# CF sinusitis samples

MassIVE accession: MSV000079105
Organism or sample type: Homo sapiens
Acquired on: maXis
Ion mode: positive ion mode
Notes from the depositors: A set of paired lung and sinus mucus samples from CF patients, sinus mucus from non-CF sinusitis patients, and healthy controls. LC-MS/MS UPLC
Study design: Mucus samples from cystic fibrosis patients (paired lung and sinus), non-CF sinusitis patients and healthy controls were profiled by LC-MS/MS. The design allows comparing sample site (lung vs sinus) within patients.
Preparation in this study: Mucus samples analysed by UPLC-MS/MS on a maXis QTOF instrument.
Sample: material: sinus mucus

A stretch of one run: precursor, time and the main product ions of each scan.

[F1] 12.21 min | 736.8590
strong (>30%): 158.963 226.953 294.936 362.928 465.862 634.869
medium (5-30%): 265.965 296.945 357.156 430.924

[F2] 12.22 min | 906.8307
strong (>30%): 226.951 362.929 430.920 498.904 566.893
medium (5-30%): 158.964 227.956 294.944 431.908 702.863

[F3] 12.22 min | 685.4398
strong (>30%): 226.956 362.926 651.932 683.433 685.438
medium (5-30%): 158.963 242.933 366.926 483.798 619.530

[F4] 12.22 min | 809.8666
strong (>30%): 150.130 226.952 336.929 469.924
medium (5-30%): 158.965 200.949 206.031 265.964 401.938 420.894

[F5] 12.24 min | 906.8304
strong (>30%): 226.952 362.928 430.918 498.902
medium (5-30%): 158.965 228.949 431.918 499.916 504.886 566.897

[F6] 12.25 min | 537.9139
strong (>30%): 129.988 158.964 197.973 200.955 216.936 265.965 399.238 471.264 508.842
medium (5-30%): 464.561

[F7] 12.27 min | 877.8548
strong (>30%): 135.002 217.109 226.952 336.928 362.931 404.914 430.915 469.929 472.908 474.957

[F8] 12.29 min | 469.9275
strong (>30%): 129.988 132.964 172.118 197.978 200.953 321.212 333.203
medium (5-30%): 158.966 242.927 387.174

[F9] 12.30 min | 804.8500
strong (>30%): 226.952 362.929 430.906 469.947 562.959 605.901
medium (5-30%): 431.908 534.951 666.782 739.165

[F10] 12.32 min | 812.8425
strong (>30%): 150.128 151.133 226.955
medium (5-30%): 362.931 404.922 430.920 472.881 498.907 608.875 678.902

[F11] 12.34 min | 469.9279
strong (>30%): 129.989 158.962 195.007 197.075 200.956 226.959 243.085 357.995 382.108 467.259

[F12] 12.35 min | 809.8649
strong (>30%): 150.128
medium (5-30%): 158.967 265.964 336.941 362.924 401.934 404.913 469.929 654.271 710.129

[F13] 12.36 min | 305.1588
strong (>30%): 207.092 212.241 213.235 289.160 305.160
weak (<5%): 141.108

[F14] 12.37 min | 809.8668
strong (>30%): 150.128 226.954 336.930 469.927
medium (5-30%): 158.962 265.963 430.910 472.908 537.934 667.559

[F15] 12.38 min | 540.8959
strong (>30%): 158.964 200.953
medium (5-30%): 129.989 130.994 135.005 226.956 265.964 268.947 270.977 538.592

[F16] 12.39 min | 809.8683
strong (>30%): 150.128 151.131 226.951
medium (5-30%): 265.964 270.976 336.933 362.927 401.941 404.916 430.922

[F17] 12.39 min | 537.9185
strong (>30%): 129.987 158.965 197.976 200.954 226.953 265.964
medium (5-30%): 184.173 221.977 267.978 504.832

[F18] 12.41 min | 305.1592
strong (>30%): 84.881 91.059 123.042 129.990 212.241 289.160 305.158
medium (5-30%): 136.112

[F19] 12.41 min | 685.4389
strong (>30%): 159.001 226.954 265.964 513.269 685.439
medium (5-30%): 158.965 390.415 394.880 552.811 624.810

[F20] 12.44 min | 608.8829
strong (>30%): 200.955
medium (5-30%): 90.987 129.990 135.002 136.112 226.955 228.964 265.967 338.990 606.446

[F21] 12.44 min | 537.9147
strong (>30%): 129.986 158.966 162.942 200.953
medium (5-30%): 90.975 226.948 230.931 423.859 482.534 497.272

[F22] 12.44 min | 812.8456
strong (>30%): 150.129 226.953
medium (5-30%): 336.936 404.918 430.921 469.930 474.941 537.919 540.896 608.890

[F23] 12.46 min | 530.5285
strong (>30%): 107.975 135.007 200.952 217.085 226.950 256.238 348.866 452.823 485.112 530.531

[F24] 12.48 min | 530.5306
strong (>30%): 158.965 226.954 530.530
medium (5-30%): 140.149 174.952 193.011 213.014 218.922 240.915 335.153

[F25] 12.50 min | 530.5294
strong (>30%): 530.530
medium (5-30%): 150.127 158.963 209.082 226.956 285.097 304.892 327.240 395.295 463.198

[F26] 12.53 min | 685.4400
strong (>30%): 226.952 685.438
medium (5-30%): 158.966 309.983 320.913 457.183 609.322 617.514 618.825 674.849

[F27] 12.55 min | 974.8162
strong (>30%): 226.952 362.932 430.915 498.906 566.891 630.615 631.628 632.639 702.865
medium (5-30%): 158.967

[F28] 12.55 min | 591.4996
strong (>30%): 158.961 437.892 591.498
medium (5-30%): 104.108 129.988 174.948 211.089 216.045 279.020 588.602

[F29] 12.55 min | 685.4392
strong (>30%): 617.512 685.442
medium (5-30%): 106.073 226.951 279.090 362.935 399.194 406.958 483.124 618.513

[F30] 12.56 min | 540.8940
strong (>30%): 129.989 200.953 226.951 538.592
medium (5-30%): 150.130 158.959 270.983 364.080 437.480 539.352

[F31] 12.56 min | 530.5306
strong (>30%): 530.535
medium (5-30%): 123.120 158.961 200.949 226.947 239.964 319.228 357.152 422.332 482.367

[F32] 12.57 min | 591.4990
strong (>30%): 134.999 591.501
medium (5-30%): 103.008 146.986 200.958 212.195 226.953 238.109 353.364 589.337

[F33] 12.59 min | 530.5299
strong (>30%): 226.951 530.528
medium (5-30%): 147.962 158.964 187.946 189.012 190.918 200.952 329.259 361.139

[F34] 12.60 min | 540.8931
strong (>30%): 129.986 200.955
medium (5-30%): 123.042 201.961 226.956 270.955 282.309 408.887 538.582 539.334

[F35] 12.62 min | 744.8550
strong (>30%): 226.952 334.949 336.924 362.934 404.920 430.953 469.938 472.907 540.887 742.549

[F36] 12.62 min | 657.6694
strong (>30%): 150.128
medium (5-30%): 135.105 151.131 152.128 158.968 226.952 227.956 270.977 590.545 591.492

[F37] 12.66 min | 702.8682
strong (>30%): 226.953
medium (5-30%): 158.964 227.955 294.940 362.927 363.921 430.914
weak (<5%): 633.451

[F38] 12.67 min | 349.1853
strong (>30%): 349.187
medium (5-30%): 142.095 167.030

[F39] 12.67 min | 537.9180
strong (>30%): 129.990 197.974 200.954 265.967 298.917 535.490
medium (5-30%): 148.040 198.982 226.954 252.910

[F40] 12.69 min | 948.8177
strong (>30%): 226.955 440.265 537.920 542.926 566.876 608.885 619.526 676.866 791.820 861.769

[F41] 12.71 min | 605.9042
strong (>30%): 129.986 200.953 201.958 265.965
medium (5-30%): 158.966 226.951 336.928 362.930 603.555 604.316

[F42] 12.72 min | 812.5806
strong (>30%): 150.129 184.073 226.953 336.933 404.915
medium (5-30%): 151.131 265.961 270.977 401.943 469.925

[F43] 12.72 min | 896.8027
strong (>30%): 216.924 226.954 362.931 420.889 430.923 488.869 498.911
medium (5-30%): 135.004 227.956 265.969

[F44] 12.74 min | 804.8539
strong (>30%): 135.005 226.954 430.920 498.910
medium (5-30%): 158.971 327.902 599.881 610.921 664.000 770.862

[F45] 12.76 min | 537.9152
strong (>30%): 129.989 200.952 226.951
medium (5-30%): 140.961 197.975 198.977 250.013 265.965 305.216 536.319

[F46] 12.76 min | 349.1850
strong (>30%): 129.988 164.936 194.116 212.204 293.130 301.161 349.181
medium (5-30%): 213.011 243.076

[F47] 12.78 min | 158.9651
strong (>30%): 106.069 108.066 118.074 131.059 145.078 146.085
medium (5-30%): 144.083 144.983 146.013 154.069

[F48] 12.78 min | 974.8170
strong (>30%): 158.959 226.954 362.929 430.914 498.903 566.892 630.621 634.879 702.870
medium (5-30%): 770.871

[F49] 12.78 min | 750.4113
strong (>30%): 709.386 710.389 711.381
medium (5-30%): 226.955 231.071 270.976 445.400 712.387 713.397 750.418

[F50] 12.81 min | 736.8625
strong (>30%): 158.966 226.954 362.931 381.304 430.923 499.912 566.896 567.815 644.908
medium (5-30%): 227.959

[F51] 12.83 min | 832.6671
strong (>30%): 832.679
medium (5-30%): 158.965 216.929 226.950 294.939 362.917 404.910 420.885 498.902 694.885

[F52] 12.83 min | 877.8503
strong (>30%): 136.122 226.954 265.963 295.941 362.929 430.918 469.931 472.901 540.890 582.871

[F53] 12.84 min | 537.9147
strong (>30%): 129.989 158.967 200.954 226.959
medium (5-30%): 197.974 265.967 282.318 299.192 387.017 516.354

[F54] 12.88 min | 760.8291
strong (>30%): 166.047 216.926 218.920 226.952 420.883 430.920 472.913 645.307 724.971
medium (5-30%): 242.921

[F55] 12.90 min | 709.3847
strong (>30%): 226.953 231.204 294.935 362.942 404.921 430.915 643.535 709.377
medium (5-30%): 158.959 311.008

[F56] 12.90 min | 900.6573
strong (>30%): 226.953 294.942 422.891 832.675 833.656
medium (5-30%): 150.130 348.331 362.924 834.669 835.667

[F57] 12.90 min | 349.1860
strong (>30%): 183.838 349.185
medium (5-30%): 164.943 165.097 171.119 214.119 230.061 293.144 319.203 332.216

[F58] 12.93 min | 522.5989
strong (>30%): 522.597
medium (5-30%): 123.120 129.988 139.112 200.966 270.316 294.184 317.210 366.911 486.301

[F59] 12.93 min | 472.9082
strong (>30%): 131.997 135.002 200.955 471.331
medium (5-30%): 132.964 158.964 195.174 263.211 264.980 338.221

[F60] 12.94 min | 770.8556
strong (>30%): 226.953 362.928
medium (5-30%): 158.965 294.943 296.945 363.927 430.919 431.914 498.915 606.579

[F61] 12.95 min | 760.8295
strong (>30%): 226.954 294.959 419.120 420.885 430.916 488.888 540.920 558.875
medium (5-30%): 134.996 485.958

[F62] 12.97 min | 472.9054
strong (>30%): 123.040 129.989 135.003 139.018 158.965 200.957 203.028 227.953 470.284 471.260

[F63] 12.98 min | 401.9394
strong (>30%): 129.988 135.002 150.127 158.969 162.940 196.932 271.154 286.985 388.158 399.298

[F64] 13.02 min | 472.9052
strong (>30%): 134.020 135.004 158.964 200.954 405.317
medium (5-30%): 116.056 226.942 230.931 330.886 398.876

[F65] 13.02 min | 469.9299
strong (>30%): 129.986 200.956
medium (5-30%): 147.008 156.930 158.968 197.977 209.088 235.136 401.193 468.266

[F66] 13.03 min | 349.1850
strong (>30%): 107.044 211.014 319.218 349.180
medium (5-30%): 160.082 235.090 271.194 334.090 347.196

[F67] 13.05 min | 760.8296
strong (>30%): 158.965 184.076 200.955 226.953 352.901
medium (5-30%): 336.935 362.933 420.888 430.914 653.808

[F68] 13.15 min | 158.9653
strong (>30%): 145.081 146.085
medium (5-30%): 134.104

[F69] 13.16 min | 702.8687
strong (>30%): 226.953
medium (5-30%): 158.964 184.076 294.941 362.928 430.914
weak (<5%): 363.935

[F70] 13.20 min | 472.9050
strong (>30%): 158.964 200.952
medium (5-30%): 134.017 135.007 140.957 144.932 162.940 174.933 294.891 352.915

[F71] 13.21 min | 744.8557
strong (>30%): 200.954 226.952 336.927
medium (5-30%): 184.075 242.924 404.919 472.905 579.843 683.499 742.580

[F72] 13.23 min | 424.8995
strong (>30%): 163.018 214.922 220.935 232.931 264.271 318.880 357.228 366.191 367.198 368.201

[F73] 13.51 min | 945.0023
strong (>30%): 120.079 454.217 693.878 697.984 718.710 722.701 755.290 815.703 821.837 862.400

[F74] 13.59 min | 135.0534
strong (>30%): 120.083 121.089
medium (5-30%): 92.057 93.056 97.991 106.067 115.970 116.932 118.067
weak (<5%): 121.112

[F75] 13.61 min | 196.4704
strong (>30%): 156.963 174.975
medium (5-30%): 104.958 134.938 136.052 136.957 140.962 152.952 170.966 192.956

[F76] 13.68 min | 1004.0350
strong (>30%): 944.001
medium (5-30%): 512.972 650.764 739.311 741.131 815.607 851.598 880.641 945.014 945.123

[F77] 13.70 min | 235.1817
strong (>30%): 156.921 164.923 166.920 168.929 173.935 184.936 199.859 200.950 205.942 216.943

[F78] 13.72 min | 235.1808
strong (>30%): 168.925 171.956 182.928 185.923 187.952 191.078 200.924 200.950 209.957 216.941

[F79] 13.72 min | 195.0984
strong (>30%): 116.935 134.945 135.053 151.930 154.937 156.960 162.968 165.020 174.931 174.977

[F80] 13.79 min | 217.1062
strong (>30%): 128.953 134.940 159.944 164.924 174.947 181.986 184.946 189.965 193.950 212.918

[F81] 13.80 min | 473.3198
strong (>30%): 267.119 424.339 430.779 473.322
medium (5-30%): 276.887 333.883 350.873 372.809 401.285 407.343

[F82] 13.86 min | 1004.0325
strong (>30%): 944.000
medium (5-30%): 643.978 653.691 833.614 867.545 882.586 945.003 946.008 946.635 966.857

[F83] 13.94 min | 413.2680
strong (>30%): 274.896 292.909 316.849 332.866 350.865 352.876 368.882 370.883 371.880 399.365

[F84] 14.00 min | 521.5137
strong (>30%): 389.819 396.848 416.818 421.932 433.497 435.484 445.156 451.503 455.469 498.502
